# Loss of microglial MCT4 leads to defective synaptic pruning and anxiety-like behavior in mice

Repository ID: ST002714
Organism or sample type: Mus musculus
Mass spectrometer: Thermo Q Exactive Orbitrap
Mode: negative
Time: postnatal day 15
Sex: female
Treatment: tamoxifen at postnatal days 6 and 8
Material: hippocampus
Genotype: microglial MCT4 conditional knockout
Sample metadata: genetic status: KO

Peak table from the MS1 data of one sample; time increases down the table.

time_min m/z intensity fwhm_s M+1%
4.89 99.018 8.3e4 2 -
4.89 134.071 2.7e3 8 -
4.89 183.102 2.6e3 5 -
4.90 99.005 6.6e4 5 -
4.90 145.061 3.0e3 8 -
4.91 98.023 9.3e4 5 -
4.91 84.989 9.2e4 5 -
4.91 76.968 9.2e4 12 -
4.91 91.029 7.4e4 5 -
4.91 128.958 3.5e3 10 -
4.91 164.020 3.2e3 20 -
4.92 75.007 9.8e4 8 2
4.92 99.018 8.8e4 4 -
4.92 235.100 3.2e3 6 -
4.92 192.077 2.7e3 16 -
4.95 86.023 7.9e4 3 -
4.98 96.959 6.5e4 4 -
4.99 91.029 7.3e4 3 -
